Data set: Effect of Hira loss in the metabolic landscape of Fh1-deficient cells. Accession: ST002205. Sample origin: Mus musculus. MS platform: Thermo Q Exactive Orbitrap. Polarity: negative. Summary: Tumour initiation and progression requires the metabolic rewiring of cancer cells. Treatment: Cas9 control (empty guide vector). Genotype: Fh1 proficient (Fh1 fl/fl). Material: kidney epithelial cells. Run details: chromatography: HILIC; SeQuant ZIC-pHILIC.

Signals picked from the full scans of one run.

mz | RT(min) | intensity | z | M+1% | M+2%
155.002 | 8.24 | 1.5e5 | - | - | -
325.156 | 8.24 | 9.2e4 | - | - | -
202.084 | 8.26 | 1.6e5 | - | - | -
80.917 | 8.28 | 3.1e5 | - | - | -
275.055 | 8.28 | 2.1e5 | - | - | -
215.044 | 8.28 | 2.1e5 | - | - | -
215.022 | 8.28 | 1.7e5 | - | - | -
215.042 | 8.28 | 1.4e5 | - | - | -
259.986 | 8.28 | 1.0e5 | - | - | -
601.233 | 8.30 | 1.4e5 | - | - | -
166.062 | 8.30 | 1.2e5 | - | - | -
211.134 | 8.30 | 1.1e5 | - | - | -
192.052 | 8.30 | 9.5e4 | - | - | -
136.992 | 8.32 | 9.0e5 | - | - | -
126.056 | 8.32 | 9.5e4 | - | - | -
71.014 | 8.34 | 1.1e6 | - | - | -
168.050 | 8.34 | 7.2e5 | - | - | -
427.127 | 8.34 | 3.4e5 | - | - | -
95.976 | 8.34 | 1.6e5 | - | - | -
196.098 | 8.34 | 1.0e5 | - | - | -
231.052 | 8.34 | 8.9e4 | - | - | -
123.057 | 8.36 | 1.3e5 | - | - | -
426.131 | 8.36 | 1.1e5 | - | - | -
353.091 | 8.36 | 9.5e4 | - | - | -
85.029 | 8.38 | 5.9e5 | - | - | -
188.057 | 8.38 | 2.1e5 | - | - | -
221.183 | 8.38 | 2.0e5 | - | - | -
323.080 | 8.38 | 1.8e5 | - | - | -
205.160 | 8.38 | 1.2e5 | - | - | -
253.087 | 8.40 | 6.2e5 | - | - | -
80.917 | 8.40 | 3.7e5 | - | - | -
784.152 | 8.40 | 2.0e5 | - | - | -
141.067 | 8.40 | 8.7e4 | - | - | -
248.058 | 8.40 | 8.5e4 | - | - | -
370.125 | 8.42 | 9.9e5 | 1 | 24 | -
282.034 | 8.42 | 3.4e5 | - | - | -
232.094 | 8.42 | 2.9e5 | - | - | -
293.011 | 8.42 | 2.8e5 | - | - | -
549.186 | 8.42 | 2.1e5 | - | - | -
447.100 | 8.42 | 1.8e5 | - | - | -
300.113 | 8.42 | 1.8e5 | - | - | -
174.947 | 8.42 | 1.2e5 | - | - | -
419.012 | 8.42 | 1.1e5 | - | - | -
522.200 | 8.42 | 1.1e5 | - | - | -
188.068 | 8.42 | 1.1e5 | - | - | -
239.078 | 8.42 | 8.6e4 | - | - | -
215.025 | 8.44 | 1.8e5 | - | - | -
295.008 | 8.44 | 1.3e5 | - | - | -
148.991 | 8.44 | 9.6e4 | - | - | -
215.047 | 8.44 | 9.0e4 | - | - | -
141.012 | 8.44 | 8.5e4 | - | - | -
353.110 | 8.46 | 1.6e5 | - | - | -
319.071 | 8.46 | 1.5e5 | - | - | -
317.125 | 8.46 | 8.4e4 | - | - | -
227.104 | 8.46 | 8.3e4 | - | - | -
463.095 | 8.47 | 8.2e5 | 1 | 19 | -
149.046 | 8.47 | 4.2e5 | - | - | -
360.012 | 8.47 | 3.9e5 | - | - | -
78.919 | 8.47 | 3.6e5 | - | - | -
226.109 | 8.47 | 1.8e5 | - | - | -
438.985 | 8.47 | 1.8e5 | - | - | -
541.072 | 8.47 | 1.8e5 | - | - | -
401.077 | 8.47 | 1.8e5 | - | - | -
473.240 | 8.47 | 1.6e5 | - | - | -
178.072 | 8.47 | 1.3e5 | - | - | -
379.126 | 8.47 | 1.2e5 | - | - | -
406.173 | 8.47 | 1.1e5 | - | - | -
178.816 | 8.47 | 1.0e5 | - | - | -
365.110 | 8.47 | 9.4e4 | - | - | -
145.062 | 8.47 | 9.3e4 | - | - | -
270.101 | 8.47 | 9.0e4 | - | - | -
85.029 | 8.49 | 7.3e5 | - | - | -
273.121 | 8.49 | 3.7e5 | - | - | -
125.900 | 8.49 | 2.8e5 | - | - | -
462.098 | 8.49 | 2.4e5 | - | - | -
141.020 | 8.49 | 2.4e5 | - | - | -
386.183 | 8.49 | 2.0e5 | - | - | -
391.149 | 8.49 | 1.4e5 | - | - | -
294.180 | 8.49 | 1.1e5 | - | - | -
239.023 | 8.49 | 9.9e4 | - | - | -
189.132 | 8.49 | 8.7e4 | - | - | -
164.083 | 8.49 | 8.7e4 | - | - | -
146.083 | 8.51 | 9.7e4 | - | - | -
204.056 | 8.51 | 8.8e4 | - | - | -
131.071 | 8.51 | 8.4e4 | - | - | -
191.068 | 8.53 | 1.1e6 | 1 | 8 | -
259.083 | 8.53 | 2.1e5 | - | - | -
99.045 | 8.53 | 1.4e5 | - | - | -
185.065 | 8.53 | 1.3e5 | - | - | -
325.185 | 8.53 | 1.2e5 | - | - | -
110.976 | 8.53 | 1.2e5 | - | - | -
194.083 | 8.53 | 9.9e4 | - | - | -
508.220 | 8.53 | 8.8e4 | - | - | -
87.009 | 8.55 | 8.8e5 | - | - | -
73.029 | 8.55 | 4.7e5 | - | - | -
444.087 | 8.55 | 2.3e5 | - | - | -
256.087 | 8.55 | 1.5e5 | - | - | -
137.987 | 8.55 | 9.4e4 | - | - | -
117.056 | 8.55 | 8.8e4 | - | - | -
78.919 | 8.57 | 3.6e5 | - | - | -
